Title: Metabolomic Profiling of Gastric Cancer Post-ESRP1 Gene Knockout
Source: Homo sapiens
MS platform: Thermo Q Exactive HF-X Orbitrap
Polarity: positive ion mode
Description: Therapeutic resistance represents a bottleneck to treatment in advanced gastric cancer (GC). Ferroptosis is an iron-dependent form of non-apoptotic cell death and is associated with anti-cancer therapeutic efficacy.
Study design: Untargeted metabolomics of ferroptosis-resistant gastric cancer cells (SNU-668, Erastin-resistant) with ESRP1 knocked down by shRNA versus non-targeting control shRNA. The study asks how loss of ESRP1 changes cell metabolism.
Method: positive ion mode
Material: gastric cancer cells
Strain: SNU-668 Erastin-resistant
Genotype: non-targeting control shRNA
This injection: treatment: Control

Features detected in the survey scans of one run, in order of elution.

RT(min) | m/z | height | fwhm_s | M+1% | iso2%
4.32 | 170.0628 | 1.4e6 | 4 | - | -
4.33 | 74.0328 | 2.6e6 | 8 | - | -
4.33 | 679.3522 | 1.1e6 | 11 | - | -
4.33 | 827.9211 | 1.1e6 | 18 | - | -
4.33 | 88.1125 | 7.5e6 | 23 | - | -
4.33 | 104.0612 | 1.6e6 | 12 | - | -
4.33 | 710.0777 | 1.5e6 | 4 | - | -
4.33 | 71.5300 | 7.3e5 | 4 | - | -
4.34 | 83.5363 | 1.1e7 | 37 | - | -
4.34 | 679.0655 | 1.6e6 | 3 | - | -
4.34 | 679.2098 | 1.1e6 | 4 | - | -
4.36 | 828.0898 | 2.0e6 | 6 | - | -
4.36 | 204.1224 | 1.3e6 | 4 | - | -
4.36 | 154.5763 | 9.9e5 | 2 | - | -
4.36 | 592.9316 | 9.0e5 | 4 | - | -
4.36 | 566.0482 | 9.0e5 | 7 | - | -
4.36 | 401.2611 | 8.9e5 | 2 | - | -
4.36 | 392.7475 | 7.6e5 | 2 | - | -
4.36 | 709.9341 | 1.5e6 | 7 | - | -
4.36 | 831.7490 | 7.4e5 | 4 | - | -
4.37 | 103.1120 | 8.1e6 | 7 | - | -
4.37 | 304.2111 | 1.9e6 | 3 | - | -
4.38 | 678.9223 | 8.3e5 | 12 | - | -
4.38 | 646.7683 | 7.9e5 | 6 | - | -
4.39 | 114.0735 | 9.6e6 | 5 | - | -
4.39 | 88.1125 | 7.2e6 | 5 | - | -
4.39 | 81.0703 | 3.2e6 | 23 | - | -
4.40 | 85.1016 | 2.4e6 | 53 | - | -
4.40 | 791.9091 | 1.2e6 | 7 | - | -
4.40 | 276.1258 | 8.6e5 | 3 | - | -
4.40 | 593.1828 | 8.1e5 | 7 | - | -
4.40 | 710.3633 | 7.2e5 | 10 | - | -
4.41 | 677.7795 | 1.0e6 | 15 | - | -
4.41 | 754.0613 | 9.3e5 | 1 | - | -
4.42 | 74.0327 | 3.2e6 | 10 | - | -
4.42 | 565.9235 | 9.3e5 | 7 | - | -
4.43 | 103.1120 | 7.5e6 | 3 | - | -
4.43 | 100.0246 | 1.2e7 | 34 | - | -
4.44 | 790.2420 | 1.6e6 | 9 | - | -
4.44 | 224.0735 | 1.3e6 | 3 | - | -
4.44 | 423.2738 | 7.8e5 | 3 | - | -
4.45 | 95.0442 | 1.2e7 | 26 | - | -
4.45 | 256.2628 | 1.7e6 | 61 | - | -
4.45 | 360.2119 | 1.3e6 | 3 | - | -
4.47 | 646.6261 | 1.1e6 | 3 | - | -
4.47 | 679.2092 | 9.9e5 | 8 | - | -
4.47 | 102.0916 | 1.2e7 | 3 | - | -
4.47 | 88.1125 | 7.9e6 | 4 | - | -
4.47 | 104.0610 | 1.7e6 | 16 | - | -
4.47 | 94.0654 | 1.1e6 | 7 | - | -
4.47 | 745.7115 | 9.6e5 | 4 | 114 | -
4.48 | 103.1120 | 8.0e6 | 3 | - | -
4.48 | 88.0761 | 7.2e6 | 13 | - | -
4.50 | 84.0669 | 2.3e6 | 8 | - | -
4.50 | 82.5237 | 7.4e5 | 8 | - | -
4.51 | 792.2438 | 1.6e6 | 12 | - | -
4.51 | 542.2885 | 9.0e5 | 13 | - | -
4.51 | 95.0493 | 7.3e5 | 12 | - | -
4.51 | 83.5395 | 1.0e6 | 33 | - | -
4.51 | 592.8067 | 7.7e5 | 9 | - | -
4.52 | 88.1125 | 7.7e6 | 2 | - | -
4.52 | 445.2866 | 1.4e6 | 2 | - | -
4.52 | 186.1486 | 1.0e6 | 4 | - | -
4.53 | 646.7680 | 9.6e5 | 2 | - | -
4.55 | 280.2627 | 2.9e6 | 65 | - | -
4.55 | 74.0328 | 2.9e6 | 6 | - | -
4.55 | 565.9232 | 1.1e6 | 6 | - | -
4.56 | 88.1125 | 7.7e6 | 7 | - | -
4.56 | 792.0748 | 1.6e6 | 3 | - | -
4.56 | 238.1068 | 1.2e6 | 3 | - | -
4.56 | 790.5756 | 1.1e6 | 3 | - | -
4.56 | 643.3332 | 7.1e5 | 2 | - | -
4.57 | 566.4260 | 2.5e6 | 4 | 33 | -
4.57 | 84.0783 | 2.2e6 | 5 | - | -
4.57 | 790.4093 | 1.4e6 | 8 | - | -
4.57 | 542.5391 | 1.1e6 | 9 | - | -
4.57 | 593.0578 | 8.3e5 | 13 | - | -
4.58 | 104.0624 | 1.5e6 | 6 | - | -
4.58 | 677.4929 | 1.3e6 | 11 | - | -
4.58 | 310.1293 | 1.3e6 | 3 | - | -
4.58 | 467.2996 | 1.1e6 | 3 | - | -
4.58 | 542.0380 | 9.5e5 | 9 | - | -
4.59 | 304.2111 | 7.7e5 | 3 | - | -
4.60 | 84.0950 | 2.2e6 | 4 | - | -
4.61 | 646.4827 | 7.4e5 | 16 | - | -
4.62 | 439.7155 | 1.3e6 | 3 | 59 | -
4.63 | 114.0735 | 9.5e6 | 15 | - | -
4.63 | 678.9223 | 8.4e5 | 7 | - | -
4.64 | 132.1018 | 6.9e6 | 17 | - | -
4.64 | 83.0860 | 5.8e6 | 21 | - | -
4.64 | 74.0328 | 3.4e6 | 6 | - | -
4.64 | 84.0670 | 2.4e6 | 6 | - | -
4.64 | 709.7899 | 1.0e6 | 3 | - | -
4.64 | 677.3518 | 9.0e5 | 3 | - | -
4.65 | 309.1259 | 7.7e6 | 4 | - | -
4.65 | 677.6381 | 1.4e6 | 4 | - | -
4.65 | 94.0651 | 1.1e6 | 4 | - | -
4.65 | 689.3643 | 7.3e5 | 3 | - | -
4.65 | 542.5395 | 7.2e5 | 9 | - | -
4.66 | 103.1120 | 8.3e6 | 17 | - | -
4.66 | 193.6542 | 9.5e5 | 17 | - | -
4.66 | 489.3131 | 9.2e5 | 2 | 51 | -
4.66 | 790.0746 | 7.8e5 | 6 | - | -
4.67 | 281.2662 | 7.6e5 | 42 | - | -
4.69 | 507.7729 | 1.3e6 | 3 | - | -
4.69 | 88.1125 | 8.6e6 | 7 | - | -
4.70 | 353.1155 | 2.9e6 | 7 | 20 | -
4.70 | 730.1290 | 9.3e5 | 4 | 54 | -
4.70 | 566.1744 | 7.3e5 | 9 | - | -
4.71 | 88.0761 | 6.2e6 | 7 | - | -
4.72 | 356.2634 | 5.5e6 | 14 | - | -
4.72 | 511.3259 | 9.7e5 | 3 | - | -
4.72 | 339.2368 | 4.3e6 | 15 | - | -
4.73 | 84.0670 | 2.5e6 | 6 | - | -
4.73 | 709.9340 | 9.1e5 | 5 | - | -
4.74 | 283.2818 | 3.1e6 | 46 | - | -
4.74 | 104.0624 | 1.9e6 | 6 | - | -
4.75 | 141.0062 | 5.0e6 | 54 | - | -
4.75 | 74.0327 | 3.4e6 | 10 | - | -
4.75 | 340.2402 | 7.6e5 | 16 | - | -
4.76 | 361.2186 | 5.1e6 | 12 | 18 | -
4.76 | 710.0758 | 7.7e5 | 12 | - | -
4.76 | 533.3390 | 8.9e5 | 3 | - | -
4.77 | 204.1049 | 4.6e6 | 5 | 16 | -
4.77 | 170.0628 | 1.8e6 | 4 | - | -
4.77 | 559.3437 | 1.5e6 | 3 | - | -
4.78 | 102.0341 | 1.9e6 | 66 | - | -
4.79 | 357.2667 | 9.9e5 | 16 | - | -
4.79 | 677.7795 | 9.1e5 | 10 | - | -
4.79 | 91.0577 | 2.1e6 | 45 | - | -
4.79 | 507.7732 | 7.6e5 | 5 | - | -
4.80 | 114.0735 | 8.8e6 | 15 | - | -
4.80 | 83.0860 | 5.7e6 | 14 | - | -
4.80 | 82.5510 | 8.0e5 | 12 | - | -
4.81 | 103.1120 | 7.9e6 | 10 | - | -
4.81 | 84.0665 | 2.1e6 | 4 | - | -
4.81 | 83.0478 | 7.7e5 | 4 | - | -
4.82 | 100.0246 | 1.2e7 | 4 | - | -
4.82 | 185.1144 | 1.7e6 | 4 | - | -
4.82 | 827.9224 | 7.4e5 | 4 | - | -
4.83 | 74.0329 | 3.8e6 | 4 | - | -
4.83 | 555.3516 | 8.0e5 | 3 | - | -
4.83 | 265.2519 | 7.7e5 | 18 | - | -
4.84 | 303.1725 | 4.2e6 | 3 | 13 | -
4.84 | 163.1326 | 3.0e6 | 7 | - | -
4.84 | 329.0043 | 1.0e6 | 64 | - | -
4.85 | 104.0612 | 2.0e6 | 17 | - | -
4.85 | 103.0545 | 7.8e5 | 33 | - | -
4.85 | 350.2530 | 7.3e5 | 37 | - | -
4.86 | 100.0246 | 1.1e7 | 4 | - | -
4.86 | 84.0960 | 2.1e6 | 4 | - | -
4.86 | 577.3646 | 1.2e6 | 2 | - | -
4.88 | 167.0894 | 7.4e5 | 30 | - | -
4.90 | 383.2628 | 8.3e5 | 9 | - | -
4.90 | 151.0421 | 7.3e5 | 7 | - | -
4.90 | 82.0142 | 1.1e7 | 2 | - | -
4.90 | 74.5310 | 4.6e6 | 50 | - | -
4.90 | 476.2337 | 1.1e6 | 3 | - | -
4.90 | 151.0406 | 7.7e5 | 5 | - | -
4.90 | 84.0886 | 7.7e5 | 6 | - | -
4.91 | 405.2448 | 1.4e6 | 10 | - | -
4.92 | 398.2043 | 7.2e5 | 8 | - | -
4.93 | 266.1953 | 2.1e6 | 3 | - | -
4.93 | 94.0654 | 1.1e6 | 7 | - | -
4.94 | 104.0607 | 2.5e6 | 3 | - | -
4.94 | 333.2008 | 1.6e6 | 3 | - | -
4.95 | 102.0916 | 1.2e7 | 4 | - | -
4.95 | 130.0167 | 5.2e6 | 104 | - | -
4.95 | 94.0283 | 9.7e5 | 12 | - | -
4.97 | 88.1125 | 1.1e7 | 12 | - | -
4.97 | 83.5396 | 1.3e6 | 14 | - | -
4.97 | 83.0161 | 1.3e6 | 2 | - | -
4.99 | 355.0623 | 1.3e6 | 3 | - | -
4.99 | 434.9475 | 7.7e5 | 2 | - | -
5.00 | 84.0841 | 2.1e6 | 4 | - | -
5.01 | 94.0651 | 1.1e6 | 4 | - | -
5.01 | 70.0131 | 7.1e5 | 20 | - | -
5.02 | 449.6227 | 8.1e5 | 2 | - | -
5.04 | 114.0735 | 8.5e6 | 3 | - | -
5.04 | 309.9736 | 8.4e5 | 6 | - | -
5.05 | 585.2522 | 1.1e6 | 3 | 84 | -
5.06 | 146.0296 | 1.8e6 | 181 | - | -
5.06 | 119.9877 | 1.2e6 | 54 | - | -
5.08 | 94.0283 | 9.0e5 | 11 | - | -
5.08 | 82.5237 | 7.5e5 | 9 | - | -
5.08 | 151.0011 | 7.2e5 | 6 | - | -
5.10 | 111.5495 | 8.4e5 | 16 | - | -
5.11 | 88.1125 | 1.1e7 | 6 | - | -
5.11 | 81.0533 | 2.3e6 | 214 | - | -
5.11 | 94.0418 | 1.1e6 | 20 | - | -
5.11 | 143.1065 | 8.3e5 | 13 | - | -
5.12 | 398.6628 | 1.1e6 | 2 | - | -
5.13 | 83.0860 | 6.3e6 | 23 | - | -
5.13 | 148.0507 | 1.3e6 | 98 | - | -
5.14 | 104.0625 | 1.6e6 | 11 | - | -
5.14 | 83.0689 | 1.4e6 | 175 | - | -
5.15 | 84.0785 | 2.4e6 | 4 | - | -
5.15 | 84.0784 | 2.2e6 | 14 | - | -
5.15 | 172.0702 | 1.2e6 | 9 | - | -
5.15 | 227.1538 | 7.3e5 | 4 | - | -
5.15 | 102.0916 | 1.2e7 | 5 | - | -
5.16 | 89.5071 | 8.2e5 | 14 | - | -
5.17 | 151.0422 | 7.7e5 | 7 | - | -
5.18 | 522.9992 | 7.4e5 | 4 | - | -
5.18 | 242.0573 | 1.3e6 | 3 | - | -
5.19 | 323.2165 | 2.7e6 | 3 | 16 | -
5.19 | 94.0653 | 1.0e6 | 10 | - | -
5.20 | 84.0668 | 2.4e6 | 7 | - | -
5.21 | 88.1125 | 1.2e7 | 5 | - | -
5.21 | 84.0962 | 1.5e6 | 3 | - | -
5.22 | 170.0246 | 7.6e5 | 15 | - | -
5.22 | 111.5495 | 9.9e5 | 13 | - | -
5.22 | 333.2008 | 8.4e5 | 3 | - | -
5.23 | 197.0785 | 7.2e5 | 2 | - | -
5.24 | 147.0500 | 8.1e6 | 180 | - | -
5.24 | 114.0735 | 8.1e6 | 13 | 7 | -
5.24 | 238.0891 | 4.7e6 | 4 | - | -
5.25 | 171.1489 | 7.6e6 | 6 | 12 | -
5.25 | 83.0477 | 9.7e5 | 12 | - | -
5.26 | 88.1125 | 1.1e7 | 3 | - | -
5.26 | 74.0327 | 5.1e6 | 35 | - | -
5.26 | 140.0555 | 4.5e6 | 47 | - | -
5.26 | 81.0703 | 3.2e6 | 44 | - | -
5.26 | 117.0398 | 2.0e6 | 45 | - | -
5.26 | 377.1925 | 7.4e5 | 28 | - | -
5.26 | 310.3096 | 8.4e5 | 34 | - | -
5.26 | 398.2044 | 7.2e5 | 18 | - | -
5.27 | 223.0921 | 7.3e5 | 27 | - | -
5.28 | 100.0246 | 1.2e7 | 6 | - | -
5.29 | 94.0488 | 1.1e6 | 10 | - | -
5.29 | 158.0660 | 8.3e5 | 36 | - | -
5.29 | 88.1125 | 1.1e7 | 3 | - | -
5.29 | 261.0300 | 2.9e6 | 56 | - | -
5.29 | 84.0951 | 2.5e6 | 5 | - | -
5.30 | 252.1073 | 8.7e5 | 2 | - | -
5.31 | 103.1120 | 9.0e6 | 23 | - | -
5.31 | 161.0140 | 1.2e6 | 47 | - | -
5.31 | 216.1955 | 7.9e5 | 2 | - | -
5.32 | 74.0969 | 9.4e5 | 90 | - | -
5.33 | 108.0809 | 7.3e5 | 80 | - | -
5.34 | 104.1153 | 9.4e5 | 62 | - | -
5.34 | 82.5346 | 9.1e5 | 30 | - | -
5.34 | 170.0575 | 8.2e5 | 8 | - | -
5.36 | 91.5427 | 5.6e6 | 76 | - | -
5.36 | 84.0669 | 2.6e6 | 5 | - | -
5.36 | 94.0284 | 1.3e6 | 14 | - | -
5.36 | 82.5236 | 9.5e5 | 13 | - | -
5.36 | 151.0004 | 8.7e5 | 14 | - | -
5.37 | 435.2345 | 2.2e6 | 9 | 19 | -
5.38 | 419.2604 | 9.6e6 | 15 | - | -
5.38 | 397.2786 | 6.5e6 | 13 | - | -
5.38 | 111.0205 | 7.4e5 | 3 | - | -
5.40 | 174.1849 | 1.0e6 | 3 | - | -
5.40 | 83.0860 | 6.3e6 | 19 | 14 | -
5.40 | 71.0296 | 2.9e6 | 104 | - | -
5.40 | 420.2638 | 2.0e6 | 13 | - | -
5.40 | 398.2819 | 1.7e6 | 13 | - | -
5.40 | 94.0489 | 1.1e6 | 10 | - | -
5.40 | 92.5415 | 1.0e6 | 42 | - | -
5.40 | 170.0745 | 8.5e5 | 46 | - | -
5.41 | 167.0126 | 2.4e6 | 85 | - | -
5.41 | 210.1278 | 1.8e6 | 9 | - | -
5.41 | 84.0380 | 1.5e6 | 36 | - | -
5.42 | 264.9894 | 8.3e5 | 41 | - | -
5.42 | 442.3360 | 7.3e5 | 7 | - | -
5.43 | 306.2630 | 2.2e6 | 4 | - | -
5.43 | 101.0254 | 2.1e6 | 144 | - | -
5.43 | 111.5495 | 7.9e5 | 12 | - | -
5.44 | 103.1120 | 8.2e6 | 3 | - | -
5.44 | 200.9727 | 7.6e5 | 10 | - | -
5.45 | 317.1886 | 6.3e6 | 3 | 15 | -
5.45 | 129.0226 | 1.2e6 | 47 | - | -
5.45 | 134.0712 | 9.4e5 | 55 | - | -
5.45 | 173.0781 | 7.9e5 | 36 | - | -
5.46 | 115.0115 | 1.5e6 | 81 | - | -
5.46 | 151.0690 | 9.3e5 | 13 | - | -
5.46 | 112.5660 | 7.3e5 | 18 | - | -
5.46 | 111.0393 | 7.2e5 | 5 | - | -
5.47 | 186.0435 | 1.5e6 | 44 | - | -
5.47 | 170.1065 | 7.9e5 | 13 | - | -
5.47 | 114.0735 | 7.5e6 | 18 | - | -
5.47 | 74.5311 | 6.5e6 | 48 | - | -
5.47 | 398.2044 | 9.7e5 | 20 | - | -
5.48 | 92.0431 | 9.0e5 | 9 | - | -
5.48 | 463.2861 | 8.4e5 | 10 | - | -
5.49 | 104.0610 | 2.8e6 | 8 | - | -
5.49 | 233.9676 | 1.0e6 | 30 | - | -
5.50 | 103.0506 | 3.3e6 | 34 | - | -
5.50 | 190.0741 | 1.2e6 | 27 | - | -
5.50 | 179.0681 | 7.8e5 | 37 | - | -
5.50 | 91.5427 | 5.4e6 | 14 | - | -
5.50 | 74.0327 | 5.1e6 | 6 | - | -
5.50 | 83.5395 | 1.4e6 | 15 | - | -
5.50 | 82.5512 | 9.1e5 | 18 | - | -
5.50 | 82.5405 | 9.0e5 | 7 | - | -
5.50 | 170.0240 | 8.1e5 | 14 | - | -
5.51 | 84.0952 | 2.7e6 | 6 | - | -
5.51 | 94.0622 | 1.3e6 | 9 | - | -
5.51 | 85.0875 | 7.7e5 | 11 | - | -
5.51 | 205.0917 | 7.1e5 | 58 | - | -
5.52 | 119.0554 | 2.0e6 | 97 | - | -
5.52 | 151.0418 | 1.1e6 | 8 | - | -
5.52 | 301.1402 | 1.1e6 | 34 | - | -
5.52 | 154.9900 | 9.0e5 | 54 | - | -
5.53 | 285.0164 | 1.1e6 | 24 | - | -
5.53 | 83.5393 | 1.0e6 | 2 | - | -
5.54 | 275.1188 | 2.3e6 | 9 | - | -
5.54 | 94.0418 | 1.4e6 | 17 | - | -
5.54 | 170.0568 | 8.6e5 | 4 | - | -
5.54 | 84.0784 | 2.8e6 | 33 | - | -
5.54 | 84.0670 | 2.6e6 | 7 | - | -
5.54 | 94.0647 | 1.2e6 | 7 | - | -
5.54 | 161.0379 | 1.0e6 | 23 | - | -
5.54 | 111.0204 | 7.4e5 | 14 | - | -
5.55 | 282.0051 | 8.3e5 | 29 | - | -
5.56 | 190.0975 | 1.9e6 | 58 | - | -
5.56 | 154.0360 | 1.4e6 | 35 | - | -
5.56 | 228.0824 | 8.2e5 | 13 | - | -
5.57 | 84.0949 | 2.5e6 | 3 | - | -
5.57 | 130.1590 | 2.4e6 | 55 | - | -
5.57 | 304.0780 | 1.4e6 | 19 | - | -
5.57 | 186.0609 | 1.3e6 | 50 | - | -
5.57 | 357.2668 | 8.1e5 | 9 | - | -
5.58 | 88.0761 | 7.1e6 | 55 | - | -
5.58 | 218.9832 | 2.0e6 | 51 | - | -
5.58 | 243.0001 | 1.3e6 | 36 | - | -
5.58 | 89.5071 | 8.4e5 | 32 | - | -
5.58 | 262.0311 | 8.3e5 | 54 | - | -
5.58 | 141.1133 | 8.2e5 | 34 | - | -
5.59 | 89.5453 | 1.1e6 | 17 | - | -
5.59 | 139.0280 | 8.4e5 | 18 | - | -
5.59 | 882.8901 | 7.2e5 | 2 | 92 | -
5.60 | 100.0246 | 1.2e7 | 3 | - | -
5.60 | 129.0200 | 4.6e6 | 46 | - | -
5.60 | 276.0143 | 4.1e6 | 57 | - | -
5.60 | 159.0168 | 2.6e6 | 75 | - | -
5.60 | 84.0959 | 2.6e6 | 5 | - | -
5.60 | 84.0118 | 2.5e6 | 48 | - | -
5.60 | 624.2517 | 2.2e6 | 2 | 54 | -
5.60 | 231.9703 | 1.6e6 | 49 | - | -
5.60 | 142.1225 | 1.3e6 | 60 | - | -
5.60 | 423.8265 | 1.1e6 | 2 | - | -
5.60 | 596.2528 | 1.0e6 | 2 | 106 | -
5.60 | 263.0275 | 9.4e5 | 60 | - | -
5.60 | 113.1075 | 9.0e5 | 43 | - | -
5.60 | 82.5519 | 8.9e5 | 11 | - | -
5.60 | 130.0738 | 8.4e5 | 26 | - | -
5.60 | 170.0594 | 8.3e5 | 5 | - | -
5.60 | 219.1740 | 7.1e5 | 29 | - | -
5.61 | 612.2661 | 8.3e6 | 3 | 72 | -
5.61 | 178.0477 | 3.1e6 | 36 | - | -
5.61 | 623.2511 | 2.3e6 | 3 | 75 | -
5.61 | 305.0743 | 1.2e6 | 28 | - | -
5.61 | 151.0279 | 1.1e6 | 37 | - | -
5.61 | 634.2359 | 8.6e5 | 2 | - | -
5.61 | 91.0451 | 2.8e6 | 53 | - | -
5.61 | 415.8357 | 1.4e6 | 3 | - | -
5.61 | 170.0575 | 8.8e5 | 5 | - | -
5.61 | 143.0483 | 8.3e5 | 32 | - | -
5.62 | 92.0529 | 2.1e6 | 39 | - | -
5.62 | 295.0452 | 1.4e6 | 54 | - | -
5.62 | 131.0373 | 9.9e5 | 45 | - | -
5.62 | 243.0197 | 9.7e5 | 56 | - | -
5.62 | 172.9561 | 8.5e5 | 39 | - | -
5.63 | 149.0476 | 1.5e6 | 141 | - | -
5.64 | 245.1354 | 1.1e6 | 23 | - | -
5.65 | 152.0321 | 1.1e6 | 15 | - | -
5.65 | 100.0503 | 9.4e5 | 42 | - | -
5.65 | 209.0805 | 8.4e5 | 29 | - | -
5.65 | 92.0429 | 7.4e5 | 5 | - | -
5.65 | 139.5271 | 1.9e6 | 15 | - | -
5.65 | 180.0449 | 1.4e6 | 27 | - | -
5.65 | 207.1074 | 1.2e6 | 26 | - | -
5.65 | 190.1008 | 8.0e5 | 8 | - | -
5.65 | 86.0879 | 7.6e5 | 61 | - | -
5.65 | 161.0824 | 7.6e5 | 15 | - | -
5.66 | 143.0035 | 4.0e6 | 62 | - | -
5.66 | 102.5530 | 2.1e6 | 43 | - | -
5.66 | 243.9966 | 1.3e6 | 39 | - | -
5.66 | 251.0011 | 1.0e6 | 25 | - | -
5.66 | 140.0248 | 8.9e5 | 24 | - | -
5.66 | 225.9863 | 8.3e5 | 25 | - | -
5.67 | 231.1249 | 9.3e5 | 25 | - | -
5.67 | 202.0158 | 7.9e5 | 20 | - | -
5.67 | 179.0537 | 7.5e5 | 9 | - | -
5.68 | 104.5596 | 4.8e6 | 22 | - | -
5.68 | 254.9862 | 4.5e6 | 52 | - | -
5.68 | 116.1435 | 3.4e6 | 58 | - | -
5.68 | 266.0160 | 1.9e6 | 25 | - | -
5.68 | 170.0745 | 9.2e5 | 18 | - | -
5.68 | 166.0643 | 9.0e5 | 22 | - | -
5.68 | 735.3804 | 8.7e5 | 4 | - | -
5.68 | 188.0765 | 5.9e6 | 88 | - | -
5.68 | 104.0610 | 3.2e6 | 7 | - | -
5.68 | 84.0842 | 2.1e6 | 6 | - | -
5.69 | 94.5471 | 1.2e7 | 12 | - | -
5.69 | 74.0328 | 5.1e6 | 14 | - | -
5.69 | 241.9990 | 4.7e6 | 63 | - | -
5.69 | 141.0507 | 4.3e6 | 52 | - | -
5.69 | 331.2161 | 2.6e6 | 3 | - | -
